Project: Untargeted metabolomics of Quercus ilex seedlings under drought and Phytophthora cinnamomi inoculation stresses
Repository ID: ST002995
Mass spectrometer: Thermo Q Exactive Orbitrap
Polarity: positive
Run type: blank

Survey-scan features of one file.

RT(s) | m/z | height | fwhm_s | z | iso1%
460 | 109.064 | 2.7e5 | 3 | - | -
461 | 228.232 | 3.8e5 | 6 | - | -
461 | 261.109 | 2.2e5 | 4 | - | -
461 | 253.141 | 2.4e5 | 5 | - | -
462 | 153.054 | 3.0e5 | 3 | - | -
463 | 153.054 | 3.0e5 | 2 | - | -
463 | 241.177 | 4.6e5 | 4 | - | -
463 | 118.982 | 2.2e5 | 2 | - | -
463 | 171.992 | 2.4e5 | 49 | - | -
464 | 109.064 | 2.5e5 | 3 | - | -
465 | 186.221 | 3.4e5 | 4 | - | -
465 | 193.119 | 2.3e5 | 4 | - | -
467 | 153.054 | 3.1e5 | 3 | - | -
468 | 277.141 | 3.0e5 | 3 | - | -
468 | 118.982 | 2.6e5 | 6 | - | -
468 | 109.065 | 2.5e5 | 5 | - | -
468 | 164.980 | 5.8e5 | 24 | - | -
468 | 149.007 | 4.1e5 | 15 | - | -
468 | 118.981 | 3.1e5 | 79 | - | -
469 | 295.151 | 3.2e5 | 4 | - | -
469 | 172.169 | 1.0e6 | 3 | - | -
469 | 307.096 | 6.9e5 | 3 | 1 | 22
469 | 329.078 | 6.6e5 | 3 | - | -
469 | 194.151 | 2.8e5 | 3 | - | -
469 | 278.028 | 2.4e5 | 3 | - | -
471 | 143.070 | 2.2e5 | 5 | - | -
471 | 118.981 | 3.1e5 | 12 | - | -
472 | 172.058 | 2.2e5 | 212 | - | -
472 | 153.054 | 2.8e5 | 5 | - | -
472 | 267.156 | 2.1e5 | 8 | - | -
473 | 244.190 | 1.4e6 | 3 | 1 | 14
473 | 266.172 | 1.2e6 | 3 | 1 | 15
473 | 226.180 | 8.4e5 | 3 | - | -
473 | 127.075 | 2.9e5 | 20 | - | -
473 | 149.007 | 3.3e5 | 2 | - | -
474 | 140.068 | 1.9e6 | 222 | - | -
475 | 159.016 | 5.3e5 | 62 | - | -
476 | 262.033 | 2.9e5 | 3 | - | -
477 | 250.177 | 2.0e6 | 4 | 1 | 14
477 | 165.127 | 1.6e6 | 3 | 1 | 12
477 | 228.195 | 1.5e6 | 3 | 1 | 15
477 | 187.109 | 4.4e5 | 3 | - | -
477 | 266.151 | 2.9e5 | 4 | - | -
477 | 247.130 | 2.5e5 | 3 | - | -
477 | 207.135 | 2.6e5 | 4 | - | -
479 | 241.141 | 1.2e6 | 3 | 1 | 15
480 | 172.169 | 2.9e5 | 5 | - | -
481 | 198.185 | 2.1e5 | 2 | - | -
481 | 116.990 | 3.5e5 | 10 | - | -
481 | 183.102 | 3.0e5 | 21 | - | -
481 | 143.070 | 2.3e5 | 11 | - | -
483 | 234.170 | 3.6e5 | 3 | - | -
483 | 217.143 | 1.6e6 | 3 | 1 | 12
483 | 153.054 | 2.9e5 | 5 | - | -
484 | 118.982 | 3.2e5 | 21 | - | -
484 | 127.074 | 2.5e5 | 12 | - | -
484 | 203.127 | 2.4e5 | 4 | - | -
484 | 74.060 | 1.2e6 | 315 | - | -
484 | 118.982 | 3.0e5 | 12 | - | -
484 | 159.016 | 4.7e5 | 2 | - | -
484 | 201.009 | 2.7e5 | 50 | - | -
485 | 183.080 | 7.1e5 | 3 | - | -
487 | 153.054 | 2.6e5 | 3 | - | -
487 | 159.016 | 4.7e5 | 2 | - | -
487 | 262.177 | 5.3e5 | 2 | - | -
487 | 215.164 | 3.3e5 | 5 | - | -
487 | 109.064 | 2.5e5 | 5 | - | -
487 | 240.195 | 2.2e5 | 2 | - | -
488 | 116.990 | 3.5e5 | 5 | - | -
488 | 397.183 | 5.4e5 | 3 | - | -
489 | 159.015 | 4.9e5 | 1 | - | -
489 | 153.054 | 2.7e5 | 5 | - | -
489 | 116.990 | 4.1e5 | 7 | - | -
489 | 167.143 | 2.3e5 | 9 | - | -
489 | 233.057 | 2.8e5 | 2 | - | -
489 | 143.070 | 2.1e5 | 6 | - | -
490 | 147.120 | 6.2e5 | 41 | - | -
490 | 127.075 | 2.8e5 | 11 | - | -
491 | 271.188 | 2.4e5 | 4 | - | -
491 | 223.063 | 3.7e5 | 21 | - | -
491 | 193.119 | 8.7e5 | 3 | - | -
491 | 263.056 | 6.9e5 | 20 | - | -
491 | 153.127 | 4.8e5 | 5 | - | -
491 | 109.065 | 2.4e5 | 3 | - | -
491 | 350.987 | 2.2e5 | 4 | - | -
491 | 179.107 | 2.1e5 | 65 | - | -
492 | 171.138 | 5.5e5 | 5 | - | -
492 | 159.016 | 5.1e5 | 3 | - | -
492 | 348.989 | 2.3e5 | 4 | - | -
493 | 109.064 | 2.5e5 | 3 | - | -
495 | 317.136 | 4.3e5 | 3 | - | -
495 | 118.981 | 3.1e5 | 6 | - | -
495 | 153.054 | 2.7e5 | 3 | - | -
496 | 109.064 | 2.1e5 | 2 | - | -
496 | 159.016 | 5.3e5 | 4 | - | -
496 | 259.094 | 2.1e6 | 3 | 1 | 15
496 | 153.948 | 3.7e5 | 187 | - | -
497 | 163.039 | 1.4e6 | 3 | - | -
497 | 237.112 | 7.1e5 | 3 | - | -
497 | 169.086 | 2.3e5 | 46 | - | -
497 | 174.131 | 2.7e5 | 3 | - | -
497 | 195.065 | 3.3e5 | 15 | - | -
498 | 159.016 | 5.5e5 | 2 | - | -
498 | 263.125 | 4.9e5 | 3 | - | -
498 | 181.122 | 2.8e5 | 5 | - | -
498 | 164.980 | 5.1e5 | 8 | - | -
498 | 127.075 | 2.5e5 | 15 | - | -
498 | 183.101 | 2.5e5 | 9 | - | -
499 | 118.982 | 3.3e5 | 8 | - | -
499 | 159.016 | 5.6e5 | 8 | - | -
499 | 241.177 | 7.3e5 | 4 | - | -
500 | 309.167 | 3.2e5 | 3 | - | -
500 | 153.054 | 3.1e5 | 5 | - | -
500 | 116.990 | 3.8e5 | 10 | - | -
500 | 250.118 | 2.4e5 | 2 | - | -
500 | 311.185 | 2.2e5 | 2 | - | -
501 | 116.981 | 4.5e5 | 7 | - | -
501 | 171.992 | 2.2e5 | 23 | - | -
501 | 269.172 | 6.4e5 | 3 | - | -
501 | 137.132 | 3.6e5 | 8 | - | -
501 | 118.982 | 3.1e5 | 5 | - | -
502 | 255.156 | 1.4e6 | 4 | 1 | 13
502 | 237.146 | 6.3e5 | 5 | - | -
502 | 187.132 | 5.3e5 | 6 | - | -
502 | 249.182 | 5.3e5 | 4 | - | -
502 | 201.148 | 3.9e5 | 4 | - | -
502 | 118.982 | 4.2e5 | 16 | - | -
502 | 201.185 | 2.9e5 | 16 | - | -
502 | 137.096 | 2.5e5 | 39 | - | -
504 | 139.075 | 2.3e5 | 41 | - | -
504 | 170.096 | 1.5e6 | 5 | 1 | 20
505 | 309.203 | 9.3e5 | 5 | 1 | 18
505 | 109.064 | 2.3e5 | 3 | - | -
505 | 249.146 | 1.1e6 | 4 | 1 | 16
505 | 227.164 | 3.7e5 | 4 | - | -
506 | 253.177 | 5.5e5 | 7 | - | -
506 | 244.154 | 4.3e5 | 3 | - | -
506 | 141.091 | 1.5e6 | 3 | - | -
506 | 227.128 | 6.4e5 | 3 | - | -
506 | 209.153 | 2.3e5 | 6 | - | -
507 | 207.135 | 3.3e5 | 3 | - | -
507 | 153.054 | 2.6e5 | 10 | - | -
507 | 257.114 | 2.5e5 | 2 | - | -
507 | 183.101 | 2.3e5 | 5 | - | -
507 | 109.064 | 2.9e5 | 5 | - | -
507 | 161.096 | 1.1e6 | 4 | - | -
507 | 165.055 | 1.0e6 | 3 | - | -
507 | 203.106 | 6.4e5 | 3 | - | -
507 | 365.163 | 5.1e5 | 3 | - | -
507 | 221.117 | 4.8e5 | 3 | - | -
507 | 123.044 | 3.9e5 | 3 | - | -
507 | 379.142 | 2.7e5 | 2 | - | -
507 | 183.065 | 5.8e5 | 3 | - | -
507 | 339.154 | 4.6e5 | 2 | - | -
507 | 411.168 | 3.4e5 | 3 | - | -
508 | 299.161 | 4.1e5 | 3 | - | -
508 | 294.206 | 2.8e5 | 3 | - | -
508 | 116.990 | 3.7e5 | 5 | - | -
508 | 295.189 | 2.2e5 | 6 | - | -
508 | 221.151 | 2.4e5 | 13 | - | -
508 | 195.102 | 2.2e5 | 5 | - | -
509 | 415.252 | 9.7e5 | 4 | 1 | 21
509 | 269.172 | 4.1e5 | 5 | - | -
509 | 225.182 | 3.7e5 | 3 | - | -
509 | 203.200 | 2.2e5 | 3 | - | -
510 | 130.017 | 2.6e5 | 118 | - | -
511 | 227.161 | 5.6e5 | 3 | - | -
512 | 167.070 | 1.9e6 | 3 | 1 | 9
512 | 109.065 | 4.1e5 | 3 | - | -
512 | 531.310 | 3.9e5 | 4 | - | -
512 | 139.988 | 3.2e5 | 158 | - | -
512 | 127.075 | 2.6e5 | 35 | - | -
512 | 149.059 | 2.2e5 | 6 | - | -
512 | 483.162 | 2.2e5 | 2 | - | -
513 | 153.054 | 3.1e5 | 6 | - | -
514 | 259.130 | 2.2e5 | 3 | - | -
514 | 341.157 | 3.7e5 | 3 | - | -
515 | 275.161 | 3.2e5 | 4 | - | -
515 | 307.188 | 2.8e5 | 5 | - | -
515 | 118.982 | 3.2e5 | 9 | - | -
515 | 371.240 | 2.4e5 | 3 | - | -
516 | 116.990 | 5.2e5 | 14 | - | -
516 | 164.980 | 4.8e5 | 64 | - | -
516 | 339.214 | 4.0e5 | 4 | - | -
516 | 153.054 | 2.7e5 | 4 | - | -
516 | 291.193 | 2.3e5 | 12 | - | -
516 | 121.101 | 2.1e5 | 18 | - | -
516 | 221.150 | 4.3e5 | 4 | - | -
516 | 269.115 | 3.2e5 | 3 | - | -
517 | 248.185 | 8.1e5 | 2 | - | -
517 | 183.101 | 2.5e5 | 4 | - | -
517 | 237.182 | 3.6e5 | 8 | - | -
517 | 181.122 | 3.4e5 | 3 | - | -
517 | 129.127 | 5.2e5 | 3 | - | -
518 | 217.180 | 2.3e5 | 3 | - | -
518 | 305.157 | 2.2e5 | 51 | - | -
518 | 111.117 | 6.2e5 | 4 | - | -
518 | 153.053 | 2.5e5 | 8 | - | -
518 | 199.169 | 9.2e5 | 5 | 1 | 15
518 | 197.151 | 4.6e5 | 3 | - | -
518 | 349.198 | 2.5e5 | 3 | - | -
519 | 267.156 | 4.0e5 | 4 | - | -
519 | 197.096 | 2.3e5 | 2 | - | -
520 | 229.179 | 3.2e5 | 4 | - | -
520 | 251.161 | 6.1e5 | 4 | - | -
520 | 531.311 | 5.7e5 | 3 | - | -
521 | 194.151 | 5.2e5 | 3 | - | -
521 | 172.169 | 1.0e6 | 3 | - | -
521 | 206.044 | 2.6e5 | 31 | - | -
522 | 179.085 | 2.3e5 | 3 | - | -
522 | 273.109 | 4.7e5 | 3 | - | -
525 | 118.982 | 3.7e5 | 23 | - | -
525 | 269.208 | 4.4e5 | 3 | - | -
525 | 197.153 | 3.8e5 | 8 | - | -
525 | 315.156 | 2.2e5 | 2 | - | -
526 | 159.016 | 6.2e5 | 23 | - | -
526 | 153.054 | 2.7e5 | 8 | - | -
527 | 251.125 | 7.1e5 | 3 | - | -
527 | 225.145 | 4.3e5 | 4 | - | -
527 | 274.154 | 4.2e5 | 3 | - | -
527 | 109.064 | 2.9e5 | 14 | - | -
527 | 229.143 | 2.5e5 | 3 | - | -
527 | 323.183 | 2.6e5 | 3 | - | -
528 | 441.224 | 3.4e5 | 3 | - | -
528 | 167.143 | 3.6e5 | 4 | - | -
528 | 207.135 | 1.5e6 | 3 | 1 | 13
528 | 185.153 | 6.7e5 | 3 | - | -
529 | 124.075 | 2.4e5 | 137 | - | -
529 | 308.207 | 4.0e5 | 33 | - | -
529 | 153.054 | 2.7e5 | 8 | - | -
530 | 118.982 | 3.3e5 | 4 | - | -
531 | 296.219 | 4.2e5 | 2 | - | -
531 | 355.245 | 3.1e5 | 3 | - | -
531 | 511.156 | 2.1e5 | 1 | - | -
532 | 293.127 | 2.6e5 | 2 | - | -
534 | 186.221 | 4.3e5 | 4 | - | -
534 | 301.284 | 2.4e5 | 2 | - | -
535 | 198.185 | 2.2e5 | 2 | - | -
535 | 249.182 | 9.4e5 | 3 | - | -
535 | 331.187 | 5.8e5 | 3 | - | -
535 | 221.117 | 2.5e5 | 7 | - | -
535 | 670.373 | 2.5e5 | 3 | - | -
536 | 299.161 | 4.3e5 | 4 | - | -
536 | 283.187 | 3.4e5 | 5 | - | -
536 | 191.179 | 2.4e5 | 3 | - | -
536 | 259.130 | 3.6e5 | 3 | - | -
536 | 109.063 | 2.2e5 | 27 | - | -
536 | 267.156 | 5.0e5 | 4 | - | -
536 | 209.154 | 2.2e5 | 5 | - | -
537 | 241.177 | 5.2e5 | 3 | - | -
537 | 163.132 | 2.4e5 | 5 | - | -
537 | 229.179 | 2.4e5 | 6 | - | -
538 | 118.982 | 3.3e5 | 4 | - | -
538 | 398.310 | 3.1e5 | 2 | - | -
538 | 103.075 | 9.5e5 | 4 | - | -
539 | 116.982 | 4.3e5 | 11 | - | -
540 | 225.146 | 7.9e5 | 3 | - | -
540 | 116.990 | 5.1e5 | 6 | - | -
540 | 203.164 | 2.9e5 | 4 | - | -
541 | 249.182 | 1.1e6 | 3 | - | -
541 | 450.872 | 2.5e5 | 2 | - | -
541 | 452.869 | 5.3e5 | 2 | - | -
541 | 454.866 | 3.2e5 | 2 | - | -
542 | 116.990 | 4.9e5 | 10 | - | -
543 | 241.177 | 8.2e5 | 3 | - | -
543 | 281.172 | 2.2e5 | 7 | - | -
544 | 259.130 | 2.5e5 | 2 | - | -
544 | 225.182 | 2.5e5 | 2 | - | -
544 | 142.159 | 5.8e5 | 6 | - | -
544 | 288.253 | 2.5e5 | 2 | - | -
545 | 267.156 | 1.4e6 | 3 | 1 | 16
545 | 245.174 | 5.4e5 | 3 | - | -
545 | 127.075 | 3.0e5 | 9 | - | -
545 | 109.064 | 2.7e5 | 29 | - | -
546 | 271.151 | 2.5e5 | 143 | - | -
546 | 272.258 | 2.6e5 | 2 | - | -
547 | 269.172 | 2.0e6 | 3 | 1 | 18
547 | 229.179 | 2.3e5 | 3 | - | -
547 | 265.177 | 5.1e5 | 4 | - | -
547 | 257.151 | 3.9e5 | 3 | - | -
547 | 127.075 | 2.7e5 | 25 | - | -
547 | 243.195 | 2.5e5 | 4 | - | -
547 | 209.078 | 2.4e5 | 31 | - | -
547 | 213.145 | 2.2e5 | 63 | - | -
547 | 279.193 | 2.2e5 | 4 | - | -
547 | 238.216 | 3.5e5 | 2 | - | -
548 | 291.195 | 4.4e5 | 3 | - | -
548 | 331.187 | 1.2e6 | 3 | 1 | 20
548 | 283.224 | 2.6e5 | 24 | - | -
548 | 221.117 | 2.5e5 | 6 | - | -
549 | 338.266 | 2.4e5 | 2 | - | -
549 | 293.208 | 2.5e5 | 29 | - | -
549 | 299.161 | 1.1e6 | 3 | 1 | 23
549 | 277.179 | 8.2e5 | 3 | - | -
550 | 193.083 | 2.3e5 | 33 | - | -
550 | 337.074 | 5.0e5 | 22 | - | -
550 | 285.203 | 4.0e5 | 3 | - | -
551 | 153.054 | 2.6e5 | 34 | - | -
551 | 183.100 | 2.7e5 | 31 | - | -
551 | 186.185 | 2.1e5 | 2 | - | -
552 | 118.982 | 4.9e5 | 35 | - | -
552 | 118.982 | 4.4e5 | 3 | - | -
552 | 245.174 | 2.5e5 | 3 | - | -
553 | 119.085 | 1.3e6 | 3 | - | -
553 | 261.125 | 1.0e6 | 3 | - | -
553 | 249.185 | 9.6e5 | 3 | - | -
553 | 239.143 | 4.9e5 | 2 | - | -
553 | 271.166 | 3.9e5 | 3 | - | -
553 | 223.166 | 3.7e5 | 23 | - | -
553 | 301.177 | 3.3e5 | 3 | - | -
553 | 259.190 | 7.5e5 | 3 | - | -
553 | 273.206 | 5.3e5 | 3 | - | -
553 | 211.169 | 3.0e5 | 4 | - | -
553 | 212.052 | 2.2e5 | 2 | - | -
554 | 281.172 | 1.8e6 | 3 | 1 | 16
554 | 206.045 | 2.3e5 | 8 | - | -
554 | 113.963 | 2.2e5 | 2 | - | -
554 | 365.277 | 1.9e6 | 3 | 1 | 21
554 | 343.295 | 1.8e6 | 3 | 1 | 22
554 | 231.159 | 2.3e5 | 4 | - | -
554 | 116.982 | 5.5e5 | 2 | - | -
554 | 237.182 | 2.3e5 | 15 | - | -
555 | 455.240 | 9.1e5 | 3 | 1 | 31
556 | 219.174 | 1.4e6 | 4 | 1 | 15
556 | 269.208 | 8.0e5 | 4 | - | -
556 | 371.276 | 2.8e5 | 10 | - | -
556 | 171.102 | 2.7e5 | 2 | - | -
556 | 183.174 | 2.3e5 | 72 | - | -
556 | 259.094 | 2.1e5 | 17 | - | -
556 | 245.174 | 9.6e5 | 2 | - | -
556 | 251.198 | 3.1e5 | 32 | - | -
556 | 311.219 | 2.4e5 | 7 | - | -
556 | 189.043 | 2.3e5 | 45 | - | -
557 | 191.085 | 4.7e5 | 3 | - | -
557 | 221.151 | 1.9e6 | 3 | 1 | 13
557 | 181.158 | 3.1e5 | 4 | - | -
557 | 130.017 | 2.3e5 | 12 | - | -
558 | 157.047 | 2.8e5 | 126 | - | -
558 | 335.219 | 3.8e5 | 5 | - | -
558 | 231.231 | 2.8e5 | 2 | - | -
558 | 399.271 | 2.6e5 | 4 | - | -
559 | 338.266 | 4.8e5 | 2 | - | -
559 | 253.213 | 4.2e5 | 3 | - | -
559 | 136.074 | 2.2e5 | 127 | - | -
559 | 269.172 | 2.2e5 | 6 | - | -
559 | 94.065 | 2.1e5 | 434 | - | -
560 | 195.102 | 7.3e5 | 3 | - | -
560 | 273.146 | 6.7e5 | 3 | - | -
560 | 367.245 | 5.4e5 | 6 | - | -
560 | 413.286 | 3.5e5 | 3 | - | -
560 | 201.006 | 2.1e5 | 2 | - | -
560 | 200.201 | 3.1e5 | 3 | - | -
560 | 365.135 | 2.7e5 | 4 | - | -
560 | 177.091 | 2.4e5 | 13 | - | -
560 | 281.208 | 6.7e5 | 5 | - | -
560 | 283.187 | 3.8e5 | 4 | - | -
560 | 149.006 | 8.9e5 | 75 | - | -
560 | 144.063 | 5.1e5 | 97 | - | -
560 | 220.112 | 2.4e5 | 3 | - | -
561 | 107.037 | 2.1e5 | 29 | - | -
561 | 263.198 | 3.6e5 | 24 | - | -
561 | 349.140 | 3.2e5 | 2 | - | -
561 | 567.292 | 3.1e5 | 2 | - | -
561 | 159.116 | 3.0e5 | 5 | - | -
562 | 249.184 | 1.7e6 | 3 | 1 | 19
562 | 289.177 | 1.5e6 | 3 | 1 | 17
562 | 177.127 | 3.3e5 | 2 | - | -
562 | 284.221 | 3.0e5 | 2 | - | -
562 | 207.174 | 2.8e5 | 7 | - | -
562 | 325.235 | 2.2e5 | 5 | - | -
562 | 381.203 | 2.2e5 | 2 | - | -
562 | 267.193 | 5.2e5 | 10 | - | -
562 | 201.088 | 3.3e5 | 2 | - | -
562 | 365.229 | 3.1e5 | 3 | - | -
562 | 199.093 | 2.7e5 | 75 | - | -
563 | 259.190 | 2.2e5 | 4 | - | -
563 | 143.070 | 2.3e5 | 7 | - | -
563 | 149.020 | 3.5e5 | 16 | - | -
564 | 289.153 | 2.2e6 | 2 | 1 | 15
564 | 267.171 | 1.8e6 | 3 | 1 | 14
564 | 327.250 | 2.7e5 | 21 | - | -
564 | 211.109 | 2.6e5 | 1 | - | -
564 | 323.255 | 3.3e5 | 29 | - | -
564 | 269.135 | 2.3e5 | 39 | - | -
564 | 430.913 | 2.2e5 | 7 | - | -
564 | 195.065 | 2.5e5 | 3 | - | -
564 | 237.074 | 2.4e5 | 26 | - | -
565 | 311.219 | 2.2e5 | 4 | - | -
565 | 295.188 | 2.8e5 | 4 | - | -
565 | 369.109 | 2.4e5 | 2 | - | -
565 | 338.232 | 2.2e5 | 3 | - | -
565 | 317.114 | 8.0e5 | 3 | - | -
566 | 309.240 | 3.2e5 | 24 | - | -
566 | 256.299 | 2.1e5 | 2 | - | -
566 | 291.229 | 7.2e5 | 3 | - | -
566 | 265.213 | 2.7e5 | 7 | - | -
566 | 181.083 | 2.8e5 | 127 | - | -
567 | 91.054 | 1.3e6 | 1 | - | -
567 | 269.247 | 4.5e5 | 3 | - | -
567 | 139.075 | 2.4e5 | 4 | - | -
